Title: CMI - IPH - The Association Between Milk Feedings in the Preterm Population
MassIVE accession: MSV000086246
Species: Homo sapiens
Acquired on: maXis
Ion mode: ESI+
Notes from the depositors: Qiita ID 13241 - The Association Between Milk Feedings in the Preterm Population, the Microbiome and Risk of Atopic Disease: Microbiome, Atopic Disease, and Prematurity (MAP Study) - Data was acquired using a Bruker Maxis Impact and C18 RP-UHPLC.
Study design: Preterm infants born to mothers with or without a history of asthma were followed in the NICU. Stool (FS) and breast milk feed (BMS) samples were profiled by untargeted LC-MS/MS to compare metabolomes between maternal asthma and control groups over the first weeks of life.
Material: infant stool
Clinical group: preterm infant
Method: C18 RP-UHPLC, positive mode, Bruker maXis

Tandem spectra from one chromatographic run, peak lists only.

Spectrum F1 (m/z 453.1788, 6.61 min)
strong (>30%): 453.1783
medium (5-30%): 105.0310
weak (<5%): 331.1441 317.1881 313.1557 311.0364 295.0664 285.0618 267.0500 217.1031 215.0174 197.0064 181.0344 178.9989 173.0757 163.1300 163.0707 163.0268 157.0837 155.0663 149.0570 145.1149 137.0100 123.0781 121.0609 95.0852 91.0514 89.0583

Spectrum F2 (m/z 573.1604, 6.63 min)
strong (>30%): 573.1597
medium (5-30%): 365.1273 233.0737
weak (<5%): 452.1305 451.1273 382.0913 381.0865 366.1308 295.0660 234.0758 163.0717 150.0577 149.0564 105.0309

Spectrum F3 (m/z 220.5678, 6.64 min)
strong (>30%): 215.0174 197.0065 178.9971 160.9870 105.0314
medium (5-30%): 202.0108 183.9996 165.9906 153.9876 95.0480 77.0384
weak (<5%): 179.9984 147.9807 106.0358

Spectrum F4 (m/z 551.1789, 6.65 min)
strong (>30%): 149.0566
medium (5-30%): 193.0825 163.0720 150.0596 105.0318
weak (<5%): 333.0873

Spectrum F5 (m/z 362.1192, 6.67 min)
strong (>30%): 163.0717 105.0316
medium (5-30%): 215.0180 197.0083 178.9976 164.0750 106.0349
weak (<5%): 160.9878

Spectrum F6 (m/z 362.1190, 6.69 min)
strong (>30%): 163.0717 105.0316
medium (5-30%): 215.0179 197.0077 178.9974 164.0751 160.9875 106.0349

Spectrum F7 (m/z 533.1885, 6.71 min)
strong (>30%): 503.1260 399.1026 362.1187 163.0717 105.0315
medium (5-30%): 522.1398 521.1359 505.1300 504.1293 400.1058 381.0925 363.1212 319.0416 301.1016 215.0178 197.0080 195.0832 178.9978 164.0750 160.9877 149.0563 106.0352
weak (<5%): 382.0956 295.0793

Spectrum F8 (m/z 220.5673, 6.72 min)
strong (>30%): 215.0166 197.0077 105.0313
medium (5-30%): 184.0002 180.0027 178.9965 165.9908 160.9881 147.9815 95.0477 77.0375

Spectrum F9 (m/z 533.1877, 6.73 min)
strong (>30%): 521.1356 503.1257 399.1026 362.1183 163.0715 105.0314
medium (5-30%): 522.1390 505.1304 504.1294 400.1055 382.0952 381.0919 363.1212 319.0412 301.1015 215.0178 197.0078 195.0831 178.9976 164.0749 160.9872 149.0566 106.0346

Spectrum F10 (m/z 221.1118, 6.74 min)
strong (>30%): 105.0313
medium (5-30%): 215.0177 197.0064 178.9966 163.0703 160.9871 106.0340 77.0375
weak (<5%): 184.0015

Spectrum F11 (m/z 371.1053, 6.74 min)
strong (>30%): 163.0716 105.0315
medium (5-30%): 106.0342
weak (<5%): 293.0255 164.0750

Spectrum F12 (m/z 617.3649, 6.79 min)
strong (>30%): 557.9973 539.9852 477.9728 393.9568 247.1968 177.1056 133.0811 121.0609 89.0569
medium (5-30%): 495.2383 475.9776 455.9713 451.2149 415.9573 413.9625 407.1886 351.9450 331.9429 291.2214 248.2008 165.0854 149.0909 147.0756 146.0884 124.0761 102.0647 87.0421 73.0267

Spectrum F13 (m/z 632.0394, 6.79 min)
strong (>30%): 247.1967 177.1057 133.0813 121.0607 89.0572
medium (5-30%): 629.3998 539.2618 495.2380 451.2151 407.1896 365.1245 363.1671 292.2253 291.2225 248.1998 221.1310 188.0967 166.0841 165.0851 163.0688 147.0750 146.0889 144.0720 131.0660 124.0762 102.0638 87.0419 73.0265

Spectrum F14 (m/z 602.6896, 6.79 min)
strong (>30%): 365.1232 177.1060 133.0814 121.0606 89.0570
medium (5-30%): 495.2392 451.2145 407.1905 366.1264 363.1629 291.2225 261.1013 248.2014 247.1971 221.1312 166.0840 165.0862 155.0943 149.0905 147.0754 146.0889 144.0721 134.0848 124.0767 102.0647 87.0419 80.0525 73.0269

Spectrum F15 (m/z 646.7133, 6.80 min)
strong (>30%): 247.1961 177.1057 133.0816 121.0612 89.0572
medium (5-30%): 495.2390 451.2129 407.1897 365.1240 291.2225 248.1986 221.1293 175.0894 166.0850 165.0845 163.0708 155.0937 149.0891 147.0745 146.0885 144.0713 134.0849 131.0655 124.0764 102.0642 87.0415 80.0521 73.0276

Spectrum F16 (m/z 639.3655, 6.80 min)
strong (>30%): 637.6784 637.3446 451.2133 247.1967 177.1058 144.0713 133.0813 121.0606 89.0572
medium (5-30%): 636.3468 539.2664 495.2385 407.1912 365.1234 363.1680 291.2211 221.1300 188.0961 166.0848 165.0854 163.0698 155.0941 149.0908 147.0751 131.0650 124.0765 102.0644 87.0413

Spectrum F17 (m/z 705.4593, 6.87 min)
strong (>30%): 702.9268 702.4243 365.1426 291.2367 247.2102 177.1153 133.0885 121.0672 89.0620
medium (5-30%): 703.4282 495.2649 451.2391 407.2117 366.1461 292.2412 248.2140 221.1423 166.0937 165.0941 155.1018 149.0983 147.0832 146.0961 144.0795 124.0829 102.0698 87.0463 85.1034

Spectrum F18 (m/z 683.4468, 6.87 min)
strong (>30%): 680.9124 680.4102 291.2370 247.2101 177.1152 133.0883 121.0673 89.0619
medium (5-30%): 681.4139 495.2643 451.2368 407.2111 292.2401 248.2137 221.1421 166.0945 165.0940 155.1019 149.0982 147.0835 146.0963 144.0793 131.0723 124.0831 102.0698 87.0466 85.1034 80.0565

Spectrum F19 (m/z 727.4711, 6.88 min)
strong (>30%): 724.9404 724.4378 291.2367 247.2100 177.1152 133.0885 121.0670 89.0619
medium (5-30%): 725.9449 725.4443 495.2651 451.2387 407.2117 292.2410 248.2138 221.1422 188.1070 175.0997 166.0935 165.0941 155.1018 149.0981 147.0832 146.0964 144.0791 124.0828 102.0698 87.0462

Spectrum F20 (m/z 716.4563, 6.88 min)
strong (>30%): 451.2370 407.2120 291.2369 247.2096 177.1154 133.0884 89.0619
medium (5-30%): 713.4197 539.2928 495.2650 452.2411 423.2060 363.1844 292.2406 273.2259 248.2140 221.1423 188.1063 175.0999 166.0930 165.0935 149.0982 147.0829 144.0794 131.0727 121.0670 87.0462 85.1034

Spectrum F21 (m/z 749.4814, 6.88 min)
strong (>30%): 747.4554 746.9536 746.4494 291.2375 247.2103 177.1150 133.0885 89.0618
medium (5-30%): 747.9603 495.2630 451.2369 407.2109 292.2412 248.2140 221.1418 188.1060 175.1004 166.0931 165.0932 155.1015 147.0832 146.0959 144.0795 131.0729 124.0827 121.0671 102.0694 87.0462

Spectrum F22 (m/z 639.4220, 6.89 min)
strong (>30%): 636.8892 636.3867 291.2387 247.2115 177.1165 133.0891 121.0678 89.0626
medium (5-30%): 637.8940 637.3901 495.2658 451.2408 407.2141 248.2154 221.1438 166.0944 165.0947 163.1152 155.1025 147.0840 146.0973 144.0796 135.0840 124.0835 102.0702 87.0466 80.0570 73.0312

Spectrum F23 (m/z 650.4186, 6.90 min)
strong (>30%): 495.2669 451.2404 407.2133 291.2384 247.2115 177.1164 133.0893 121.0677 89.0625
medium (5-30%): 647.3857 539.2944 496.2716 452.2439 408.2158 363.1855 292.2414 248.2142 221.1426 166.0941 165.0944 163.1158 149.0999 147.0838 144.0800 135.0840 131.0736 87.0470 85.1043

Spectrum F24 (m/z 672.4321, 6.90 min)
strong (>30%): 495.2672 451.2408 407.2136 291.2380 247.2112 177.1164 133.0891 121.0679 89.0624
medium (5-30%): 669.3979 647.3799 539.2939 496.2702 452.2442 408.2161 363.1870 292.2426 248.2143 221.1434 166.0942 165.0947 163.1155 149.0994 147.0840 144.0798 131.0731 87.0471 85.1040

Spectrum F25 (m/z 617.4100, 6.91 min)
strong (>30%): 615.3773 614.8755 614.3739 291.2386 247.2112 177.1164 133.0890 121.0678 89.0624
medium (5-30%): 615.8776 540.0186 495.2679 451.2398 407.2129 248.2148 166.0951 165.0950 155.1026 149.0994 147.0836 146.0973 144.0800 124.0841 102.0704 87.0468 85.1039 80.0568 73.0310

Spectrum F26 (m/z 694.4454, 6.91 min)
strong (>30%): 495.2670 451.2407 407.2138 291.2386 247.2110 177.1165 133.0892 89.0626
medium (5-30%): 691.9121 691.4120 669.8930 669.3893 539.2965 452.2431 363.1849 292.2409 248.2156 221.1442 175.1004 166.0940 165.0946 149.0994 147.0848 144.0801 131.0737 121.0674 87.0470 85.1034

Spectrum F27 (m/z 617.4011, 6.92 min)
strong (>30%): 615.3751 614.8738 614.3724 540.0166 247.2105 177.1156 133.0887 121.0675 89.0621
medium (5-30%): 615.8768 558.0273 495.2663 477.9992 451.2392 407.2114 291.2381 248.2148 166.0946 165.0940 163.1150 149.0991 147.0839 144.0799 124.0833 102.0701 87.0463 85.1036 73.0309

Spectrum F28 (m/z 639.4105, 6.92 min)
strong (>30%): 637.3900 636.8866 636.3851 291.2377 247.2101 177.1153 133.0887 121.0673 89.0624
medium (5-30%): 637.8901 495.2651 451.2392 407.2108 292.2424 248.2135 221.1431 166.0946 165.0942 163.1154 155.1034 149.0986 147.0834 146.0972 144.0803 135.0835 124.0838 102.0700 87.0469

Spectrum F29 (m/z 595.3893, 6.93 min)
strong (>30%): 593.3624 592.8619 592.3586 247.2108 177.1158 133.0889 121.0674 89.0623
medium (5-30%): 593.8619 495.2668 451.2399 407.2123 363.1837 291.2374 248.2130 166.0939 165.0943 163.1151 155.1017 149.0986 147.0832 146.0963 144.0796 135.0841 124.0838 102.0700 87.0464 85.1038

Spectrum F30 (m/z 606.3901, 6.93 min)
strong (>30%): 495.2650 451.2377 407.2128 291.2375 247.2106 177.1163 133.0888 121.0671 89.0621
medium (5-30%): 603.3602 581.3380 539.2914 496.2686 452.2434 408.2126 365.1473 363.1844 248.2137 221.1428 166.0927 165.0947 163.1147 149.0983 147.0840 144.0793 135.0830 87.0462 85.1032

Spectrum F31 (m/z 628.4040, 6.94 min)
strong (>30%): 495.2653 451.2375 407.2130 291.2378 247.2102 177.1155 133.0884 121.0671 89.0621
medium (5-30%): 625.3730 625.0470 624.8729 603.3484 539.2941 496.2694 452.2408 408.2166 363.1842 292.2413 248.2138 221.1442 166.0934 165.0938 149.0988 147.0828 144.0798 87.0454 85.1035

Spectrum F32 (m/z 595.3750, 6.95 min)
strong (>30%): 595.3663
medium (5-30%): 593.3581 592.8590 592.3569 247.2099 133.0887 121.0671 89.0619
weak (<5%): 593.8604 495.2641 451.2363 407.2112 291.2371 248.2142 177.1157 165.0936 163.1146 149.1000 147.0832 146.0962 144.0793 135.0829 124.0829 102.0691 87.0463 85.1036 80.0565 73.0307

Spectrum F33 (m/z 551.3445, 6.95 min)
strong (>30%): 551.3391
medium (5-30%): 549.3315 548.8335 548.3304 247.2100 177.1161 133.0881 121.0672 89.0620
weak (<5%): 549.6599 495.2653 451.2372 407.2114 363.1843 291.2376 248.2134 166.0939 165.0936 163.1149 149.0988 147.0833 144.0790 135.0846 124.0836 102.0695 93.0725 85.1035 80.0566

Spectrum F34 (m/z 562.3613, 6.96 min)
strong (>30%): 495.2650 451.2388 407.2105 347.1144 291.2366 247.2104 177.1145 163.0785 149.0620 133.0883 121.0679 89.0619
medium (5-30%): 539.2930 496.2703 452.2420 445.1919 408.2153 363.1825 221.1413 165.0943 149.0997 147.0835 144.0792 135.0835 125.0990 105.0358 87.0469 85.1036

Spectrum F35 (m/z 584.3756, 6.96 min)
strong (>30%): 581.3448 495.2661 451.2375 407.2099 291.2382 247.2104 177.1150 147.0836 133.0888 121.0670 89.0619
medium (5-30%): 539.2885 452.2424 408.2114 363.1830 251.0846 248.2127 233.0742 221.1439 166.0944 165.0943 163.1148 149.0992 144.0793 135.0842 117.0941 87.0465 71.0885

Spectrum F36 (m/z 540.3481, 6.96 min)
strong (>30%): 495.2636 451.2390 407.2116 247.2103 177.1153 163.0783 149.0625 133.0880 121.0671 89.0621
medium (5-30%): 537.3173 452.2417 408.2189 363.1830 291.2371 248.2143 195.0912 166.0934 165.0938 163.1125 149.0992 147.0828 144.0804 135.0834 124.0827 117.0937 105.0355 85.1048

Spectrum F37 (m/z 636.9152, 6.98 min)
strong (>30%): 291.2380 247.2103 177.1156 133.0886 121.0673 89.0620
medium (5-30%): 633.4294 495.2662 451.2388 407.2104 337.1088 292.2421 248.2144 221.1423 166.0936 165.0939 163.1154 155.1035 149.0985 147.0827 146.0968 144.0797 124.0832 102.0697 87.0463 85.1040 80.0565 71.0882

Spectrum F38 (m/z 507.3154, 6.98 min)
strong (>30%): 507.3148
medium (5-30%): 505.3036 504.8057 504.3052 407.2099 247.2109 177.1166 165.0931 149.0629 133.0888 121.0667 89.0617
weak (<5%): 495.2669 482.2927 451.2390 363.1864 291.2398 277.1001 251.0842 233.0753 207.0603 195.0923 149.0992 147.0839 144.0799 91.0570 87.0462 85.1043

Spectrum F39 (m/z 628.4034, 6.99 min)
strong (>30%): 495.2661 451.2383 407.2150 291.2379 247.2107 177.1160 147.0838 133.0886 121.0677 89.0622
medium (5-30%): 625.8657 625.3812 625.0422 624.8726 603.3481 496.2710 408.2124 363.1865 337.1104 248.2134 188.1070 166.0968 165.0931 163.1153 149.0989 144.0796 135.0829 102.0692

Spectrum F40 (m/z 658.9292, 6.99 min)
strong (>30%): 365.1425 291.2375 247.2104 177.1159 133.0886 121.0674 89.0621
medium (5-30%): 657.3818 495.2656 451.2397 407.2125 366.1473 248.2140 221.1441 188.1070 175.0996 166.0939 165.0937 149.0990 147.0838 146.0971 144.0794 135.0836 134.0924 131.0734 124.0835 102.0697 87.0460

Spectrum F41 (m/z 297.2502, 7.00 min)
strong (>30%): 183.1426 95.0886
medium (5-30%): 251.2431 184.1462 169.1629 169.1264 153.1326 135.1207 121.1052 113.0633 109.1045 107.0891 105.0732 97.0682 93.0728 83.0879 81.0727 79.0567 67.0572
weak (<5%): 149.1364 123.1206 91.0575

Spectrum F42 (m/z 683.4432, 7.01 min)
strong (>30%): 683.4460
weak (<5%): 681.4244 680.9197 680.4160 495.2669 451.2411 407.2144 366.1484 365.1459 338.1125 337.1143 291.2391 248.2142 247.2113 221.1448 177.1174 166.0944 165.0961 147.0839 144.0808 135.0847 134.0919 133.0894 124.0845 121.0681 102.0701 89.0628 85.1038

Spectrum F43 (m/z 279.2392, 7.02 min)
strong (>30%): 149.0268
medium (5-30%): 183.1410 159.1205 153.1328 150.0322 147.1213 135.1212 131.0881 121.1045 109.1045 107.0877 105.0730 95.0880 93.0730 91.0576 81.0727 69.0723
weak (<5%): 219.1000 191.0864 149.1351 133.1047 125.1003 117.0744

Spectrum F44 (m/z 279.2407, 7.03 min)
strong (>30%): 149.0283
medium (5-30%): 277.2625 218.1140 215.0277 183.1436 173.1366 167.0377 153.1329 150.0311 137.1006 135.1209 131.0917 121.1059 121.0352 111.0842 109.1038 107.0891 105.0730 95.0892 95.0503 93.0729 91.0588 83.0903 83.0526 81.0725 79.0574 69.0743 67.0578

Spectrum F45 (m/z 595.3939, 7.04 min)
strong (>30%): 595.3983
weak (<5%): 593.3748 592.8668 592.3657 509.2859 495.2693 451.2454 407.2164 291.2425 247.2117 177.1177 165.0958 163.0805 149.0640 144.0824 133.0900 121.0687 89.0631

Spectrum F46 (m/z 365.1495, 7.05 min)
strong (>30%): 365.1502
medium (5-30%): 363.2589 207.0614 161.1378 123.0837 105.0384
weak (<5%): 251.0854 243.1092 197.0203

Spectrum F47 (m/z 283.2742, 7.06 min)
strong (>30%): 149.1380 139.1175 135.1220 121.1060 109.1068 107.0899 97.1055 95.0895 93.0736 83.0893 81.0739
medium (5-30%): 265.2604 247.2502 205.2020 191.1854 177.1708 163.1541 153.1335 150.1403 136.1256 125.1022 123.1224 111.1216 111.0846 97.0689 91.0594 79.0582 69.0738

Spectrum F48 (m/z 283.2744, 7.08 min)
strong (>30%): 163.1546 149.1383 135.1224 121.1062 111.0850 109.1056 107.0901 97.1056 97.0690 95.0898 93.0742 83.0894 81.0740 79.0583 69.0737
medium (5-30%): 247.2514 191.1870 177.1704 167.1494 153.1333 139.1173 125.1008 123.1218 111.1217 91.0585 83.0533 71.0893 67.0581

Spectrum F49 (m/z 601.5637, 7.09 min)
strong (>30%): 283.2744 265.2631 247.2519
medium (5-30%): 284.2777 266.2665 248.2552 227.2094 213.1932 209.1983 199.1772 195.1820 191.1870 185.1609 181.1659 177.1708 171.1447 167.1496 163.1546 157.1283 153.1336 149.1384 143.1124 139.1174 135.1222 125.1012 121.1061 97.1055 95.0899

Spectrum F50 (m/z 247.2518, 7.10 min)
strong (>30%): 149.1383 135.1219 121.1062 107.0899 95.0905 93.0743 79.0579
medium (5-30%): 247.2506 245.1153 191.1848 177.1701 172.1161 163.1550 161.1414 154.0793 151.1550 148.0915 136.1234 123.1196 120.0858 119.0907 109.1046 108.0961 105.0468 97.1058 94.0784 91.0590 81.0735

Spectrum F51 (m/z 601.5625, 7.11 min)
strong (>30%): 283.2737 265.2625 247.2513
medium (5-30%): 381.1085 341.3173 284.2769 266.2658 248.2544 233.0872 213.1925 209.1976 199.1767 195.1814 191.1868 185.1606 181.1655 177.1702 171.1443 167.1494 163.1541 157.1281 153.1330 149.1382 139.1171 135.1221 125.1008 121.1059 97.1053
